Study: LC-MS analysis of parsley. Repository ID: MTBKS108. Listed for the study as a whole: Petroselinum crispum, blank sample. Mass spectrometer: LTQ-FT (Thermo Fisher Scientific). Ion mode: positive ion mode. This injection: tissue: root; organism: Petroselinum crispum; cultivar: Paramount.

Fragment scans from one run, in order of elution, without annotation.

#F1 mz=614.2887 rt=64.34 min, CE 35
      m/z abundance
 605.4668         8
 604.7505         8
 596.2864        90
 595.4356        36
 582.3631        39
 581.3276        70
 577.4276        10
 570.3892         8
 569.6306        10
 567.1298         8
 564.3120        36
 562.8651        10
 553.4291         7
 549.5441        13
 544.5018         8
 539.3997        25
 538.5441        26
 534.5010         7
 523.3952         8
 521.4492         8
 514.2415         8
 503.0263        10
 485.0817        85
 483.2897        11
 467.2847       100
 466.1883        28
 454.1016        14
 452.2707         7
 449.3032        49
 423.3491         7
 415.4636         7
 381.2960         9
 380.2755         7
 348.2332        17
 308.2186        16
 307.2722        33

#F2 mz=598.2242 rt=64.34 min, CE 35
      m/z abundance
 580.3216        27
 579.4460         9
 566.2773        43
 565.3585       100
 564.7084        18
 562.4151         2
 561.5209         2
 554.4911        19
 553.4089        54
 552.4246         7
 547.3237         2
 523.3355         6
 522.3592         9
 521.4072        11
 505.2073         2
 504.3120         3
 490.3778         3
 469.3419        10
 468.4474         6
 467.4848         4
 451.2984        33
 437.3051         6
 436.2815         7
 435.2709         4
 433.2421         3
 419.4108         4
 348.2915         3
 330.3248         2
 309.3768         2
 306.2634         3
 291.3096         2
 289.2269         2
 288.1557         3
 257.2352         2
 231.2549         3
 176.9926         4

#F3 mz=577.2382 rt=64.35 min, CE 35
      m/z abundance
 561.3149         4
 560.3611        60
 559.3171       100
 550.3565         3
 543.3041         5
 542.3099        16
 541.2728        13
 534.4308         3
 532.3156         2
 531.3875         5
 524.3395         2
 514.3040         4
 513.2745         2
 449.3155         4
 448.2960         9
 432.3205         3
 431.2841        11
 430.2662         8
 425.1361         2
 413.2859         3
 412.3019         4
 408.1999         3
 407.1829        10
 404.3260         4
 403.3210        23
 402.3206        26
 401.2991        35
 389.2000         4
 385.3338         4
 371.3550         3
 359.1441         6
 351.1248         3
 328.3022         6
 305.3050         3
 303.1440         7
 234.1882         8

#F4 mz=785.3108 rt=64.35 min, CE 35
      m/z abundance
 768.0201         3
 767.3600         6
 766.4541         6
 710.4393        16
 656.5193       100
 655.4420        82
 654.7127        18
 653.8712         6
 638.5145         6
 637.5880         3
 581.3154         7
 580.3004         5
 509.3287        13
 508.3473        26
 507.3162        15
 506.3174        15
 491.3718         3
 490.5065         6
 380.2520         6
 379.1631        20
 378.2166        16
 377.0872        27
 362.2609         3
 361.2355         9
 360.2239         4
 359.2531         8
 342.2815         4
 304.1295        11
 303.1303         4
 302.1505        11
 287.1202         6
 285.9398         3
 285.1642         6
 279.2529         8
 277.2770        10
 257.1421         4

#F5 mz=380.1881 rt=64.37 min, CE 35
      m/z abundance
 372.4185         3
 371.7705         9
 364.3912        10
 363.2574       100
 362.2981        42
 352.4035         6
 351.1301         3
 350.0085         9
 348.3282         4
 345.2419         7
 339.2212         3
 335.2446        11
 334.2556         3
 323.2254         6
 321.2257         5
 319.3725         7
 316.2875         3
 306.3284         7
 305.3160         4
 295.2101         5
 294.2424         5
 293.3177         8
 286.3304         4
 276.2856        12
 274.3317         7
 265.1278         5
 263.2248         3
 243.1965         3
 242.1452         6
 241.2911         7
 235.2726         5
 208.9595         3
 195.0104         4
 153.1583         3
 138.1428         3
 122.9897         4

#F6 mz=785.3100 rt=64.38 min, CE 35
      m/z abundance
 767.4036        13
 766.4406         9
 740.0831         4
 710.3057         7
 709.3930         5
 656.4908       100
 655.4623        73
 654.6708        27
 653.3943         7
 638.3814         6
 637.1628         4
 581.4671        11
 509.4460         8
 508.3098        25
 507.2512        21
 506.2457        17
 490.4770         6
 380.1516         7
 379.1432        22
 378.1509        17
 377.1139        21
 362.1635         5
 361.1267        11
 360.1905         5
 359.2229        11
 304.1901         6
 303.2275         6
 302.1922        10
 287.0476         4
 286.1744         3
 285.1314         6
 280.1291         3
 279.2536         6
 278.3189         3
 277.2261         6
 275.0752         4

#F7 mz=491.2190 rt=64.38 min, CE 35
      m/z abundance
 482.5076         5
 473.3046       100
 472.2590         2
 459.2781         4
 455.0172         5
 447.0414         4
 445.4352         5
 437.4055         7
 431.2768         3
 429.3575        10
 428.6986         3
 427.4374         4
 417.3055         4
 413.2489         2
 408.3983         2
 403.3498         3
 401.3694         5
 340.8001         4
 332.3221         5
 328.3276         4
 317.2611         3
 316.2140         4
 313.1906         3
 307.2309         3
 287.3103         3
 273.2321         7
 267.0565         2
 259.2574         3
 241.1224         3
 233.0766        82
 199.0860        39
 187.0896        15
 177.0480         2
 169.9010         6
 155.0676        20
 153.0089        10

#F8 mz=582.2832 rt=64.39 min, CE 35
      m/z abundance
 565.3532         7
 564.3246        89
 563.4304        22
 559.7401         3
 550.2911        96
 546.5583         4
 545.3598         3
 536.9594         2
 518.3138         3
 516.9974         3
 509.1208         3
 508.4598         8
 507.3800        22
 506.2618         3
 482.5256         3
 480.3771         3
 479.3409         3
 478.3248         3
 453.2858       100
 435.3634        29
 434.5347        16
 433.4232         8
 421.4211        30
 416.3876         2
 407.3693         5
 406.3232         3
 404.3682        37
 351.3704         2
 327.2302         4
 309.2563         9
 308.2039         6
 293.3431         3
 277.2653         7
 275.2644         2
 257.0695        17
 243.1704         2

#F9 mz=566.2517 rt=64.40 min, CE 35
      m/z abundance
 556.7957         4
 548.2635       100
 530.3217         4
 520.3896         4
 504.3906         4
 502.3509         4
 491.3595         8
 490.4537         2
 473.2491        14
 437.3290        13
 436.3464         8
 434.1082         2
 420.2521         2
 419.2751        40
 404.3754        16
 401.2953        22
 386.3716         3
 373.2276         2
 318.3832         3
 316.3018         7
 308.1519         2
 298.2754         2
 294.3309         2
 291.1946         2
 275.2856        10
 274.1075         5
 273.1280         8
 272.3302         5
 271.0669         5
 259.2509         3
 257.1220         2
 241.2654         4
 233.0374         5
 215.0860         3
 179.0200         7
 162.0828         2

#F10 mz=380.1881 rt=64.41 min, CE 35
      m/z abundance
 372.2917         2
 364.4174         5
 363.2813       100
 362.4427        60
 350.2885         4
 345.2038         4
 335.2873        19
 334.1981        10
 324.3482         5
 323.2626        13
 321.1377        11
 320.3374         6
 307.2701         4
 306.2487         6
 293.2209        13
 292.1121         4
 287.1084         3
 286.2576         4
 282.0778         3
 281.2012         4
 276.1547         5
 274.3000         3
 273.0554         6
 259.2492         6
 253.1205         2
 251.1978         3
 242.1756        15
 241.0483        18
 219.1869         3
 209.0763         3
 185.9883         4
 176.0271         4
 157.9662         3
 155.1582         3
 129.0769         7
 121.9817         7

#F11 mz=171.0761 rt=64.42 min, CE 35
      m/z abundance
 166.0607         1
 156.1627         6
 154.0127         9
 153.0825        87
 143.0685        80
 140.9523         3
 139.0869         2
 134.9694         4
 130.0271       100
 128.1286        17
 127.0060         3
 126.0426         7
 125.0995         8
 114.9135         1
 112.9304        16
 111.9049         1
 111.0324         8
 109.1133         9
 100.1117         1
  97.0686         1
  94.9735         4
  93.1272         5
  89.0794        96
  87.0272         1
  83.9129         2
  83.0937         1
  76.9688         2
  72.9334         3
  72.0079        17
  67.0703         1
  54.9640         6

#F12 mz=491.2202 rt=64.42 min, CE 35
      m/z abundance
 481.8304         7
 474.3454         3
 473.4213       100
 472.7722        14
 455.1478         5
 451.1268         5
 445.2658         7
 437.2062         8
 431.3062         5
 429.2463        11
 427.1766         4
 418.1883         3
 403.2047         7
 401.3214         6
 379.0103         3
 369.3801         3
 347.2392         4
 345.2899         3
 341.2206         4
 337.1080         3
 307.2256         3
 301.2276         4
 288.3480         3
 273.1222         8
 263.1252         4
 241.1283         4
 233.0514        70
 231.1859         5
 216.0380         5
 215.2375         5
 199.1452        48
 187.0213        17
 180.9616         3
 170.0805         6
 155.0866        20
 152.9817        12

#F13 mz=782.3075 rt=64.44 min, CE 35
      m/z abundance
 764.4223         4
 707.4013        10
 653.4678       100
 636.2599         2
 635.3482         3
 578.3317        10
 550.4023         2
 506.3103        22
 488.2726         4
 377.1348        24
 359.2190        11
 342.0933         1
 341.0759         2
 308.1328         2
 302.1675        11
 285.1365         3
 284.1302         1
 277.1782        10
 274.1637         1
 273.0096         1
 257.2069         2

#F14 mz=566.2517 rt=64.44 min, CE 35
      m/z abundance
 548.9515         2
 548.2493       100
 530.2241         5
 520.1585         4
 504.2189         5
 501.7443         2
 491.2986         7
 473.3312        18
 437.1594        13
 436.2647         9
 433.2326         2
 420.3553         3
 419.2737        43
 418.5084         3
 404.2372        16
 402.2264         3
 401.2559        25
 388.3798         3
 386.2680         3
 358.2411         2
 316.2819         9
 292.1227         2
 291.1252         3
 275.2850        10
 274.1278         7
 273.1955         8
 272.1608         3
 271.1047         7
 259.3256         3
 257.1855         2
 241.1226         4
 233.0833         6
 228.1569         2
 215.1627         3
 179.0752         5
 161.9325         3

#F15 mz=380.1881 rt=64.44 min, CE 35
      m/z abundance
 364.2731        70
 363.2691       100
 359.7196         6
 353.2646         3
 350.6596         4
 346.3166         7
 345.2717         4
 336.1824        14
 335.3682         5
 330.0926         3
 323.9861         4
 322.7524         7
 314.3497         3
 295.8003         4
 294.9742         3
 294.2088         4
 290.1833         3
 277.1776        39
 276.2197        25
 275.1432        14
 274.1229         8
 268.1450         3
 261.1019         3
 260.0695         9
 259.2596         6
 243.1784        12
 242.1200        42
 241.0907        33
 235.0810         3
 176.8867         3
 176.0710         3
 143.0840         4
 130.0610         5
 129.1001         8
 124.0174         8
 121.9231        10

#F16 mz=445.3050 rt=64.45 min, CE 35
      m/z abundance
 427.3809         1
 401.3836         1
 399.4168         2
 386.4272         3
 342.3183       100
 218.1923         2
 190.1730        19

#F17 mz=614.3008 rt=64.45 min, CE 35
      m/z abundance
 605.2496        21
 597.8422        15
 596.3353        87
 595.4218        67
 583.5795        11
 582.5165        24
 581.3776        85
 570.6763         7
 569.8132        19
 564.3857        66
 563.2858        24
 541.0402        12
 539.2948        13
 538.4328         8
 506.2807        16
 492.8226         9
 485.3033        32
 484.5894        39
 483.6707         6
 476.2770         9
 467.3659       100
 466.1447        13
 465.1292        11
 454.4883         8
 449.0884        11
 439.5165         7
 435.4378        10
 411.2658        20
 410.2058         6
 374.2386         6
 354.2888         7
 348.3406         6
 341.0707         6
 333.9229        15
 325.2011         6
 323.2634         9

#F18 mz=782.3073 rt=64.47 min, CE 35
      m/z abundance
 764.4403         4
 707.3546         9
 653.4043       100
 636.3676         1
 635.3975         3
 578.3658         7
 550.2748         1
 506.3271        21
 488.3942         4
 377.2681        20
 359.2412        11
 341.1719         2
 308.1893         2
 302.1191         9
 285.1006         4
 277.1835         8
 274.0947         1
 257.1532         2

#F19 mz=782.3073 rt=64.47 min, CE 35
      m/z abundance
 765.4529         4
 764.3885         6
 708.4390         2
 707.3431         8
 654.4186        34
 653.4204       100
 636.4375         2
 635.3696         4
 584.3141         1
 579.1680         2
 578.2919         7
 550.2387         1
 507.3363         7
 506.2523        33
 489.3513         1
 488.2449         6
 378.1564         5
 377.1452        38
 372.3790         1
 360.1654         3
 359.1716        15
 342.1297         2
 341.1219         3
 313.2107         1
 308.1573         3
 303.2335         2
 302.0661        15
 286.2164         1
 285.0831         7
 284.1056         1
 278.2158         2
 277.1932        11
 274.1295         2
 273.1566         2
 257.1472         3

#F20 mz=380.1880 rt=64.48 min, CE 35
      m/z abundance
 373.7046         9
 372.8828        14
 364.2871        79
 363.4279       100
 359.7325        14
 354.2536         6
 353.2276         5
 347.7483         6
 336.2974        13
 335.1995         8
 326.3671         4
 323.3116         6
 320.2516         4
 318.1334        15
 307.1302         4
 305.1284         4
 296.8993         5
 295.1198         8
 294.3154         5
 293.2123         7
 281.3092         4
 277.2702        44
 276.2703        22
 275.2209        28
 259.2871         5
 254.0970         5
 242.0910        21
 241.1667        39
 234.1941         6
 193.0239         4
 181.0874         6
 178.1255         4
 150.0384         4
 129.0302         9
 123.9669         9
 122.0219         7

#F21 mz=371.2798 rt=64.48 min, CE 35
      m/z abundance
 355.3961         1
 354.2736       100
 337.3254        11
 329.3416         7
 326.3135         2
 325.3002         9
 312.2599        16
 300.3471         2
 298.2771         1
 294.3188         3
 288.3264         2
 286.2696        63
 284.3546         1
 283.2785         1
 276.2453         2
 270.3326         4
 258.2352         2
 256.2458         1
 246.3092         3
 244.3060         2
 242.2730         2
 221.1589         2
 216.0735         3
 214.1021         4
 204.0852         6
 189.0185         2
 187.1303         1
 174.1209         5
 172.0775         1
 148.0309         5
 130.1119         1

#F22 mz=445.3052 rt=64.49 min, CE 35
      m/z abundance
 386.3604         3
 342.3053       100
 218.1520         2
 190.1003        18

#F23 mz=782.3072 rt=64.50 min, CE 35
      m/z abundance
 765.4990         3
 764.3970         6
 708.3000         3
 707.3529         9
 654.3984        34
 653.4316       100
 636.4689         4
 635.3461         6
 584.3591         1
 579.3435         2
 578.3784         7
 550.4705         1
 507.3807         6
 506.2454        36
 489.2433         1
 488.2114         5
 431.3381         1
 378.2226         5
 377.1674        37
 360.2853         3
 359.1755        13
 342.2468         2
 341.0973         3
 308.1111         3
 303.1616         2
 302.0901        13
 296.2295         1
 285.1299         5
 284.1927         2
 278.1996         3
 277.2335        11
 274.1454         2
 273.0608         3
 257.1457         2

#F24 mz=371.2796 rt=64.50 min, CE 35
      m/z abundance
 355.3746         2
 354.3647       100
 353.2807         3
 337.3437        16
 325.3206        11
 312.3804        17
 300.2805         1
 298.3236         2
 294.2983         2
 286.1857        70
 284.2699         1
 283.3189         1
 276.3304         3
 271.2195         1
 270.3339         5
 256.2781         1
 246.2395         3
 244.2014         2
 243.3006         1
 242.2364         2
 221.1667         2
 216.1269         3
 214.1078         5
 204.2018         6
 189.1614         2
 187.1074         2
 174.0722         5
 172.1049         1
 147.9755         6

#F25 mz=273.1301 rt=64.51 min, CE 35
      m/z abundance
 256.2254         5
 255.1427        30
 245.1362         8
 237.1509         6
 223.1853        14
 217.1233         8
 213.1770         8
 211.2028        10
 205.0478         7
 203.0348        21
 197.1855         9
 195.0811         9
 187.0637         5
 185.1148         9
 183.1070        18
 181.0980        17
 179.0584         5
 175.0979        17
 172.9693         9
 171.1276         9
 169.1137        23
 167.0390        18
 163.0418         7
 160.9443        23
 157.0952        12
 154.9701        30
 146.9084        10
 143.1292        32
 141.0624        28
 130.1512         4
 128.9947       100
 127.9975        14
 117.0958        13
 115.0229        15
 112.9239         7
 100.9912        24

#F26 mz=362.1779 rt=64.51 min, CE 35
      m/z abundance
 344.2559         6
 343.3447         2
 334.1254         8
 318.2900         3
 317.2520        12
 316.2545       100
 306.2485         2
 292.2456         4
 291.1767         5
 290.1211         7
 288.2854         2
 278.1549         3
 277.1385         3
 276.0801         3
 275.2081        13
 264.0671         2
 263.1130         2
 262.1441         2
 260.2381         4
 258.2595         2
 252.2101         2
 250.0763         2
 246.1409         2
 241.2529         3
 239.1676         4
 236.1563         3
 232.0455         2
 231.1580         2
 228.2104         2
 218.2074         2
 214.1357         2
 208.1014         2
 206.1097         2
 194.1148         2
 192.0340         2
 165.9470         2

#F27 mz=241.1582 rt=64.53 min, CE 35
      m/z abundance
 223.1860         8
 213.1526         2
 212.0087         2
 208.1325         3
 199.1947         5
 198.1882         2
 197.1523         7
 195.1835        14
 194.1219         6
 193.1957         3
 185.1539        18
 183.1001        15
 181.0194        42
 179.1214         2
 171.1208        22
 169.0755         9
 167.1054        31
 158.8871         3
 157.0672        20
 155.1026        11
 153.0098         5
 145.0802         4
 143.0026        61
 140.9918        17
 131.0367         7
 128.9989       100
 125.0986         4
 117.0415        13
 115.0337         2
 111.0480         4
 107.1022         3
 105.1331         2
  94.9544         2
  93.0267         2
  91.0152         4
  83.0215         3

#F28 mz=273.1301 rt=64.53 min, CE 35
      m/z abundance
 256.0756         4
 255.0773        17
 245.2697         5
 223.2368        15
 217.1687         5
 213.1553        10
 211.1790        14
 205.1762         5
 203.1124        21
 197.1797         9
 195.1034         6
 189.0680         5
 187.0096         7
 185.1227         7
 183.1359        12
 181.0651        23
 179.1320         5
 174.9802        15
 173.1459         6
 171.2222         6
 169.0376        25
 167.0972        20
 163.0453         4
 161.0575        22
 156.9819        13
 155.0937        31
 147.0114        11
 143.0237        32
 140.9967        26
 130.0592         4
 128.9893       100
 128.0605        12
 117.0538        15
 115.0603        14
 113.0063         4
 101.0077        19

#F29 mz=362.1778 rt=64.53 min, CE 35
      m/z abundance
 345.3384         2
 344.2870         7
 334.2922        10
 318.3285         3
 317.2220        12
 316.2056       100
 306.2201         2
 292.1837         2
 291.1493         3
 290.1751         8
 288.2489         3
 282.3015         2
 278.1943         3
 277.2344         4
 276.2069         6
 275.2134        17
 273.1637         3
 264.1547         3
 263.1285         2
 262.1138         3
 261.2037         3
 260.2416         4
 250.0556         2
 241.1781         4
 239.1025         6
 238.1769         2
 236.0953         2
 232.1758         2
 218.0802         2
 216.0262         2
 208.0931         3
 206.1537         2
 193.9574         2
 191.1797         2
 166.0882         2
 121.9764         2

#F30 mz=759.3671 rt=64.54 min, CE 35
      m/z abundance
 741.6032        42
 740.8145        49
 735.7964         9
 729.3660        12
 727.3026        20
 713.0334         6
 691.0618         7
 674.3450        12
 657.3466         9
 655.9341        13
 654.3483        26
 630.2609       100
 614.6063         8
 612.2739        32
 603.4811         9
 598.3071        11
 594.5077        12
 593.8979        12
 562.4318        13
 556.5104        10
 551.5342         6
 514.1716         7
 511.4268         9
 504.3896        14
 501.2218         7
 493.3682        20
 481.1450        10
 447.0718         7
 433.1701        16
 415.1589        12
 388.4332        16
 371.1238         8
 299.2355         6
 282.1510        10
 281.1992        30
 271.0914        17
